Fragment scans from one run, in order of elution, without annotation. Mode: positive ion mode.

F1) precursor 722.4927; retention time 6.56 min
495.260,430 496.265,118 551.326,512 552.329,166 607.391,382 608.393,174 663.455,254 664.458,109 685.438,1000 686.441,236.

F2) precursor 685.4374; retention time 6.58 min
685.437,1000.

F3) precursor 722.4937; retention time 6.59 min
495.261,430 496.264,139 551.326,507 552.330,180 607.391,454 608.395,179 663.455,274 664.459,125 685.438,1000 686.440,197.

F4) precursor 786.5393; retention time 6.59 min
122.059,1000 123.062,109 124.049,560 495.261,164 551.325,262 552.329,92 607.391,228 608.395,103 663.455,160 664.458,73.

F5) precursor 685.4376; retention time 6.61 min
685.437,1000.

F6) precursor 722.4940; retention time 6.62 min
495.261,448 496.264,133 551.326,506 552.329,173 607.390,417 608.394,177 663.455,255 664.459,114 685.437,1000 686.441,217.

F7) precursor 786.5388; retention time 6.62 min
122.059,1000 123.061,86 124.050,493 495.260,164 551.328,210 552.329,82 607.392,202 608.395,89 663.456,138 664.457,68.

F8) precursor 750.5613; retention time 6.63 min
86.051,57 88.068,1000 495.260,311 496.265,153 551.326,406 552.334,142 607.393,331 608.396,102 663.456,167 664.455,122.

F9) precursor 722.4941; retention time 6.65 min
495.261,426 496.265,128 551.326,484 552.330,169 607.391,438 608.394,175 663.455,267 664.460,124 685.438,1000 686.441,216.

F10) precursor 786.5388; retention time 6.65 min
122.059,1000 123.062,94 124.050,421 495.262,153 551.327,201 552.330,63 607.390,193 608.394,89 663.456,146 664.460,71.

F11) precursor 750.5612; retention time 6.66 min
86.052,100 88.068,1000 197.053,57 495.260,231 551.323,210 552.325,86 607.392,266 608.399,70 663.454,140 664.465,73.

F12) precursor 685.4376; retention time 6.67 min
685.437,1000.

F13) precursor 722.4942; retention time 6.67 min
495.261,369 496.264,116 551.326,416 552.330,138 607.391,361 608.395,151 663.456,201 664.458,81 685.438,1000 686.442,225.

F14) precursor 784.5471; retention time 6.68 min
122.059,1000 123.061,83 124.050,392 495.262,96 551.324,147 552.331,43 607.394,131 608.394,56 663.453,77 664.460,31.

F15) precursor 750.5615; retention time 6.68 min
86.053,73 88.068,1000 495.264,142 496.276,64 551.326,173 552.325,59 607.389,103 608.388,81 663.447,69 664.451,53.

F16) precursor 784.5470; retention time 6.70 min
118.083,35 122.059,1000 123.061,95 124.049,295 495.259,98 496.264,51 551.325,129 552.327,47 607.389,113 663.452,44.

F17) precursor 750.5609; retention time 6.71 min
88.068,1000 89.071,136 123.004,138 195.072,65 197.054,62 234.104,58 495.262,197 551.321,104 607.385,112 608.402,68.

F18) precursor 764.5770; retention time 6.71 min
100.071,85 102.087,1000 181.054,68 197.054,81 237.091,71 255.097,71 495.258,89 551.325,262 607.389,189 663.461,104.

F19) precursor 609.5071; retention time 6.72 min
177.060,48 181.052,89 197.050,54 239.066,47 277.126,53 309.150,56 337.148,57 529.404,96 580.930,51 609.507,1000.

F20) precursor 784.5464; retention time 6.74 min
118.085,42 122.059,1000 123.061,102 124.049,259 495.267,67 551.329,143 552.323,33 607.390,78 608.401,46 663.453,72.

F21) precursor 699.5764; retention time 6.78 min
123.006,30 137.021,26 195.075,33 209.052,46 267.101,37 297.115,25 311.132,25 617.455,33 697.374,26 699.577,1000.

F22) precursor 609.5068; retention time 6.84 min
137.023,25 195.074,29 209.051,16 237.091,20 295.132,14 325.152,18 607.309,17 607.357,14 607.413,24 609.505,1000.

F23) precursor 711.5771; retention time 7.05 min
123.003,20 137.023,16 209.052,18 237.087,18 329.145,18 551.328,19 552.326,17 687.479,25 709.475,18 711.577,1000.

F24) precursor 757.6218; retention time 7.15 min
94.021,32 123.004,23 181.049,23 209.058,24 223.068,24 295.137,26 311.129,23 755.367,31 755.642,28 757.620,1000.

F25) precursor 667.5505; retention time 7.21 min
209.056,35 311.139,32 440.201,72 495.259,49 496.262,105 552.326,67 553.329,34 608.391,33 665.446,34 667.550,1000.

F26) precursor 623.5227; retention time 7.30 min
331.938,13 393.961,24 415.966,14 455.984,24 475.991,24 477.986,33 540.003,102 558.014,28 621.420,17 623.522,1000.

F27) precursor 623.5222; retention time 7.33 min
351.946,6 393.964,9 413.968,11 415.966,7 455.981,11 475.988,11 477.986,21 540.002,58 558.015,24 623.522,1000.

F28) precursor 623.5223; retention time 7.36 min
393.962,26 413.968,19 415.964,17 455.985,26 475.991,45 477.983,49 540.002,98 558.014,40 621.417,23 623.523,1000.

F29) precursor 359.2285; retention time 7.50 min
87.003,39 87.978,41 92.014,32 123.004,33 277.161,30 318.922,29 357.134,54 357.251,105 359.228,1000.

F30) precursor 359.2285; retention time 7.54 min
87.977,41 123.003,31 153.021,33 203.081,34 209.056,35 357.134,30 357.216,33 357.249,65 359.228,1000.

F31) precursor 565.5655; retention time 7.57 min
181.053,62 281.277,155 282.263,1000 283.269,86 299.289,165 309.312,121 310.295,798 311.298,232 327.324,101 563.372,61.

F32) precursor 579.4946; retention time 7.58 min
123.004,36 137.021,23 193.058,27 197.053,20 209.053,27 267.102,20 537.294,21 576.415,20 577.388,20 579.495,1000.

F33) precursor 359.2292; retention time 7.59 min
87.977,106 107.043,42 111.004,33 111.039,42 121.062,31 123.004,38 225.089,38 357.136,36 357.251,66 359.229,1000.

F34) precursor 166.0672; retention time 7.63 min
83.014,166 84.013,49 124.049,1000 125.051,76 148.055,164.

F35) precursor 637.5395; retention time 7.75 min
123.005,44 193.058,55 195.074,31 211.069,29 237.091,40 271.092,28 295.136,43 337.148,33 635.375,37 637.539,1000.

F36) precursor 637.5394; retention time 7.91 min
123.006,33 137.021,17 209.054,24 223.077,22 311.133,18 323.130,21 329.143,21 381.181,15 635.353,17 637.538,1000.

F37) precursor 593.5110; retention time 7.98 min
118.084,30 122.058,65 123.003,26 179.040,26 181.060,31 209.055,38 251.105,26 295.137,39 591.312,50 593.510,1000.

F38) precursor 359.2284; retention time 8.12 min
109.026,33 125.025,37 151.041,31 197.052,34 209.048,37 223.072,34 229.061,32 357.147,54 357.251,67 359.228,1000.

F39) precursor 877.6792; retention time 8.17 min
123.003,76 195.076,79 209.053,78 217.080,188 399.188,71 455.231,73 873.710,131 874.704,342 875.706,104 877.683,1000.

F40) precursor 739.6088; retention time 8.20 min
179.076,43 197.051,62 209.053,64 236.129,55 474.376,86 736.613,218 737.409,43 737.517,51 737.598,193 739.609,1000.

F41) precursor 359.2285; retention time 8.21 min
87.978,59 137.065,33 183.033,45 209.057,48 225.050,37 303.110,39 305.190,38 357.181,38 357.252,144 359.229,1000.

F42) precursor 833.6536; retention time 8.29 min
123.006,27 167.034,25 173.049,118 211.068,20 237.086,24 267.101,27 355.061,22 385.169,22 471.210,22 833.652,1000.

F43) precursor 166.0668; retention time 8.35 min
83.015,85 107.020,106 124.049,1000 125.054,81 148.056,171 164.056,51.

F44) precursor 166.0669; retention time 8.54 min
83.015,212 84.022,49 107.020,47 107.033,58 124.050,1000 148.053,109.

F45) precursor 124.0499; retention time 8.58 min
76.991,60 79.010,110 80.014,135 95.008,79 105.005,162 106.025,251 107.030,126 120.044,117 121.052,398 122.059,1000.

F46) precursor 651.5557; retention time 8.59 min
123.004,18 179.040,14 193.054,20 195.074,15 293.116,19 329.144,16 395.165,15 649.335,14 649.451,34 651.555,1000.

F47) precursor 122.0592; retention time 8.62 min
76.991,53 79.009,169 80.001,42 95.006,107 105.004,100 106.024,233 107.033,295 108.034,34 120.043,111 122.059,1000.

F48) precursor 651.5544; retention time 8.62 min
123.005,21 181.052,11 195.073,14 211.069,12 237.086,13 341.147,13 349.146,13 367.169,12 649.455,16 651.555,1000.

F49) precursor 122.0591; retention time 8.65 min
78.000,33 79.007,129 80.010,67 95.007,36 105.005,86 106.024,297 107.033,216 108.037,86 120.042,201 122.058,1000.

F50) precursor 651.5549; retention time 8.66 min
137.022,17 193.055,22 209.055,17 271.097,20 279.101,21 291.146,19 351.195,17 649.345,27 649.448,55 651.555,1000.

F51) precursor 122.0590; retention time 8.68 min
76.993,60 79.008,149 80.013,49 81.026,40 95.007,47 105.005,130 106.025,173 107.032,244 120.042,60 122.059,1000.

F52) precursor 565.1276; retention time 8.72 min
172.951,16 186.968,24 318.900,15 436.966,74 437.966,18 438.968,14 469.964,22 547.918,15 563.108,25 565.126,1000.

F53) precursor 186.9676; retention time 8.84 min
104.952,1000 121.928,49 162.962,221 164.958,127.

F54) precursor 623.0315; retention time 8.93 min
331.940,78 351.947,104 415.964,98 455.978,116 475.987,167 477.985,327 540.002,734 541.006,126 558.014,247 623.033,1000.

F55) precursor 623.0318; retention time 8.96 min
393.963,141 413.966,103 415.966,108 455.980,168 475.986,195 477.983,309 540.003,838 541.005,104 558.012,285 623.032,1000.

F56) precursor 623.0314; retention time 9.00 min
331.939,101 393.960,167 413.964,111 455.980,175 475.988,216 477.983,309 540.003,820 541.008,108 558.013,327 623.032,1000.

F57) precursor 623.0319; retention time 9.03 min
331.940,113 393.959,152 413.968,110 455.983,129 475.988,137 477.983,329 540.003,836 541.005,97 558.013,224 623.032,1000.

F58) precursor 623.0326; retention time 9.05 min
393.960,173 413.968,121 415.964,124 455.982,171 475.988,199 477.983,401 540.003,869 541.005,104 558.014,254 623.032,1000.

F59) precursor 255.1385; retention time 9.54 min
129.959,79 132.922,418 149.928,124 150.936,1000 155.943,118 167.941,126 168.949,219 173.956,275 191.944,150 209.956,182.

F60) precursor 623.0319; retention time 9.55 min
393.960,166 413.969,121 415.964,124 455.980,159 475.988,187 477.983,324 540.003,858 541.007,98 558.014,326 623.032,1000.

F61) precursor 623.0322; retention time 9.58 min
393.960,171 413.967,97 415.963,97 455.981,142 475.988,174 477.984,319 540.003,852 541.007,103 558.014,310 623.032,1000.

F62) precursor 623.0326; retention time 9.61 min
393.960,187 413.968,99 415.965,124 455.981,160 475.988,172 477.984,337 540.003,868 541.005,107 558.014,293 623.032,1000.

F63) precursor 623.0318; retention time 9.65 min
393.960,195 413.968,110 415.963,139 455.981,159 475.987,188 477.984,343 540.003,904 541.005,104 558.014,336 623.032,1000.

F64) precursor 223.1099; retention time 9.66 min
91.010,85 97.927,85 115.017,84 132.923,82 144.013,85 148.990,119 174.956,1000 176.949,278 194.965,265 198.957,142.

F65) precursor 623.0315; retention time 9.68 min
331.939,98 393.960,174 413.967,111 415.964,102 455.982,159 475.988,171 477.983,347 540.003,910 558.014,310 623.032,1000.

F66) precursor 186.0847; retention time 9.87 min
82.020,98 96.966,74 102.955,107 116.935,83 120.971,281 138.984,587 140.978,111 162.989,95 181.000,172 186.085,1000.

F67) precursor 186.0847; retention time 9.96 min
82.020,375 96.966,75 116.933,137 120.970,237 138.984,656 140.983,82 162.987,193 163.997,72 181.000,215 186.084,1000.

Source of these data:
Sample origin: Pseudo-nitzschia multistriata
Mass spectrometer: impact HD
Run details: extract: methanol; C18 solid phase extraction; material: culture supernatant (exometabolome)
Dataset: Pseudo-nitzschia multistriata
MassIVE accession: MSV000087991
